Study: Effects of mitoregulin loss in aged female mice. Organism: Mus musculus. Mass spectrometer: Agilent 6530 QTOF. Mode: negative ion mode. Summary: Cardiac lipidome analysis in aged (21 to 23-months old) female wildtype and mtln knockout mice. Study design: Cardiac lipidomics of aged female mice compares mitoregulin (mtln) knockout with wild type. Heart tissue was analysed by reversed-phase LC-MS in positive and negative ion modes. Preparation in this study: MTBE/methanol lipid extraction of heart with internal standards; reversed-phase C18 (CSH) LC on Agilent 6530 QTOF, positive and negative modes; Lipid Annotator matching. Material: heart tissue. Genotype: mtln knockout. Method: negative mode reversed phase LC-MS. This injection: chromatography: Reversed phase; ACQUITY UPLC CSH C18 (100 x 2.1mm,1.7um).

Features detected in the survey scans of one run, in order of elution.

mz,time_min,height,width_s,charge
367.1,1.26,4.1e2,17,-
465.2,1.27,4.8e2,13,-
311.2,1.28,3.0e2,10,-
535.2,1.31,3.7e2,22,-
445.2,1.31,2.8e2,7,-
280.2,1.33,4.4e2,28,-
313.2,1.37,5.0e2,16,-
349.2,1.38,3.8e2,12,-
581.3,1.38,3.4e2,17,-
333.1,1.39,4.0e2,26,-
215.2,1.44,4.0e2,9,-
313.2,1.44,3.1e2,4,-
467.3,1.45,5.0e2,16,-
484.3,1.47,3.7e2,9,-
457.3,1.47,3.3e2,10,-
363.2,1.48,5.1e2,13,-
317.2,1.48,4.7e2,11,-
289.1,1.50,3.2e2,7,-
315.3,1.53,4.9e2,23,-
430.2,1.54,2.8e2,11,-
507.3,1.64,2.6e2,6,-
499.4,1.65,3.1e2,16,-
386.2,1.67,4.5e2,9,-
577.1,1.72,3.6e2,14,-
233.2,1.73,3.6e2,14,-
241.2,1.73,3.5e2,8,-
269.2,1.84,2.5e2,4,-
500.3,1.89,2.6e2,9,-
589.3,1.90,4.2e2,17,-
253.2,1.93,4.1e2,12,-
640.3,1.95,2.5e2,6,-
367.2,2.04,2.7e2,6,-
295.2,2.09,3.0e2,6,-
144.1,2.14,5.5e2,16,-
377.3,2.15,3.1e2,9,-
388.3,2.15,2.9e2,6,-
623.3,2.31,3.4e2,10,-
591.3,2.33,4.3e2,10,-
1035.7,2.38,4.0e2,9,-
583.3,2.41,3.9e2,11,-
337.1,2.43,4.5e2,14,-
301.2,2.55,4.9e2,11,-
572.4,2.57,4.3e2,11,-
478.3,2.69,3.5e2,8,-
327.3,2.73,4.7e2,11,-
297.2,2.82,4.1e2,28,-
436.3,2.86,3.7e2,9,-
489.3,2.93,4.4e2,22,-
565.1,2.99,3.4e2,11,-
318.7,3.05,4.4e2,117,-
150.0,3.08,2.5e2,4,-
423.3,3.17,4.4e2,9,-
508.3,3.49,2.8e2,7,-
451.2,3.50,3.8e2,9,-
636.3,3.51,4.0e2,14,-
449.3,3.62,4.5e2,9,-
271.2,3.62,3.2e2,7,-
472.4,3.63,3.7e2,11,-
621.3,3.63,2.3e2,3,-
360.3,3.64,4.8e2,6,-
564.3,3.66,4.1e2,7,-
673.3,3.70,4.8e2,6,-
378.3,3.70,2.6e2,5,-
653.4,3.76,3.3e2,5,-
783.3,3.79,3.0e2,4,-
467.3,3.88,4.8e2,10,-
124.0,3.90,4.8e2,14,-
367.2,3.90,4.7e2,6,-
359.2,3.90,2.9e2,4,-
378.3,3.98,3.4e2,28,-
373.2,4.00,3.0e2,3,-
680.3,4.01,3.5e2,28,-
311.2,4.02,3.5e2,14,-
325.2,4.03,4.3e2,14,-
299.3,4.07,4.1e2,4,-
463.3,4.13,4.7e2,6,-
459.2,4.15,4.0e2,4,-
124.0,4.17,3.3e2,4,-
305.2,4.22,4.4e2,5,-
362.3,4.22,4.2e2,4,-
375.2,4.23,3.5e2,7,-
355.3,4.24,2.6e2,3,-
596.4,4.28,4.2e2,5,-
635.4,4.28,3.2e2,3,-
387.2,4.32,3.9e2,6,-
276.8,4.37,2.7e2,6,-
533.3,4.40,4.1e2,3,-
299.3,4.40,3.7e2,4,-
323.2,4.40,3.3e2,5,-
459.2,4.41,5.2e2,9,-
367.2,4.42,4.9e2,4,-
485.3,4.42,3.4e2,11,-
481.3,4.42,3.1e2,10,-
587.5,4.43,5.4e2,5,-
242.2,4.43,4.3e2,11,-
838.5,4.43,3.6e2,3,-
491.4,4.46,4.7e2,24,-
581.3,4.49,3.8e2,4,-
674.5,4.49,3.8e2,3,-
410.3,4.49,3.4e2,3,-
